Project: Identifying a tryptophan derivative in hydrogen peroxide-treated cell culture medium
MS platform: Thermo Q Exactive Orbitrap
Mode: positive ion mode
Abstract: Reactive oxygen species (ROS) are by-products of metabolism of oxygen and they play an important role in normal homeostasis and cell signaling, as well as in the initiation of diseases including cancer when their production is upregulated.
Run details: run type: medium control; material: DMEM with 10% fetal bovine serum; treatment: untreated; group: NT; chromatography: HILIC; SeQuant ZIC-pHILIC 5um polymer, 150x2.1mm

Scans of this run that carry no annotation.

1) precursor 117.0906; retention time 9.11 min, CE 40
strong (>30%): 71.063
weak (<5%): 50.543 52.681 59.383 63.132 65.581

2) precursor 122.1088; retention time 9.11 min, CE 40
strong (>30%): 75.076

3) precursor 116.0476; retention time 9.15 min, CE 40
strong (>30%): 70.066

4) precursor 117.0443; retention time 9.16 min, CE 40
strong (>30%): 71.063

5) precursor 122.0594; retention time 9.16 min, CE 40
strong (>30%): 75.076

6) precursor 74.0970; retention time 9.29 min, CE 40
strong (>30%): 74.097
weak (<5%): 57.896 61.488

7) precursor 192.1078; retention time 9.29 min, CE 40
strong (>30%): 98.078 145.099 174.085
medium (5-30%): 101.070 127.076 130.068 156.074 192.108
weak (<5%): 57.053 114.072 186.234 186.935

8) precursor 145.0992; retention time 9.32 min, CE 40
strong (>30%): 98.078 127.076 145.099
medium (5-30%): 70.056 114.073
weak (<5%): 88.918

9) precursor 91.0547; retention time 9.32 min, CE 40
strong (>30%): 91.055
medium (5-30%): 51.905 63.452 65.039 78.266 86.303

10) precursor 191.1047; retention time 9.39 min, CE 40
strong (>30%): 55.917 75.096 97.074 144.096 157.081 173.081 186.938

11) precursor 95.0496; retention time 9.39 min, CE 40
strong (>30%): 53.608 56.549 58.031 63.628 78.266 88.356 91.629 95.049

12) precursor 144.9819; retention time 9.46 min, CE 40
strong (>30%): 98.078 127.076
medium (5-30%): 62.930 70.056 114.073 121.966

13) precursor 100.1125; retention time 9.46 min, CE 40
strong (>30%): 62.658 78.267 96.584 100.113

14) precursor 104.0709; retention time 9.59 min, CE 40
strong (>30%): 69.814 76.440 78.889

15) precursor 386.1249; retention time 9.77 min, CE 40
strong (>30%): 88.022 134.027 137.059 216.143
medium (5-30%): 122.890 133.840 157.073 250.073 386.124

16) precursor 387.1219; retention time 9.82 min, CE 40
strong (>30%): 88.022 134.027 138.056 216.136 387.123
medium (5-30%): 56.014 97.086 137.059 157.077 221.032 250.074 296.849 381.155

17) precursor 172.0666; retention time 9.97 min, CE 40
strong (>30%): 60.057 77.028
medium (5-30%): 70.066 78.037 107.065 172.066

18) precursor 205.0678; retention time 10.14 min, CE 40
strong (>30%): 51.922 66.996 97.091 157.081 205.068

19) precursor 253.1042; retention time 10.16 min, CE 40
strong (>30%): 91.052 218.277
medium (5-30%): 133.842 179.040

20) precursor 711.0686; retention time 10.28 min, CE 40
strong (>30%): 177.043 179.041 283.048 285.045 338.049 391.052 444.060
medium (5-30%): 192.800 340.046 357.902 636.354 685.835

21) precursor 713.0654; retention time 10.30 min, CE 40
strong (>30%): 61.059 74.978 96.918 179.040 285.048 340.045 446.047 709.557

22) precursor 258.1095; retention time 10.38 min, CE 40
strong (>30%): 104.107 258.110
medium (5-30%): 60.082 86.097 98.985 125.000
weak (<5%): 71.074 192.201

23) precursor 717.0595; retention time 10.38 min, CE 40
strong (>30%): 220.856 226.193 342.046
medium (5-30%): 220.835 340.044 625.904

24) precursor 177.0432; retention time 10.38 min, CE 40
strong (>30%): 59.597 62.636 78.268 117.725 123.455 132.185 133.840

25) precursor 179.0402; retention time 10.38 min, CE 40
strong (>30%): 50.370 51.291 51.660 55.368 69.859 77.239 78.268 78.944 80.486 85.744 156.126

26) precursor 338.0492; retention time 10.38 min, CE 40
strong (>30%): 216.716 216.742
medium (5-30%): 51.345 53.500 59.240 63.394 109.293 143.119 226.191 258.227

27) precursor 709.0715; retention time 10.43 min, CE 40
strong (>30%): 79.877 142.129 177.044 283.049 336.051 338.051 628.284 630.531

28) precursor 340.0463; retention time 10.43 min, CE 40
strong (>30%): 56.028 78.267 157.082 279.261

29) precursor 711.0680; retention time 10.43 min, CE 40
strong (>30%): 177.044 179.040 285.046 336.053 338.050 340.047 444.058 446.053
medium (5-30%): 186.933 279.256 283.047 391.052 393.048 709.205

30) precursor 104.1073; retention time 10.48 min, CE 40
strong (>30%): 60.081 104.107
weak (<5%): 58.066 95.934
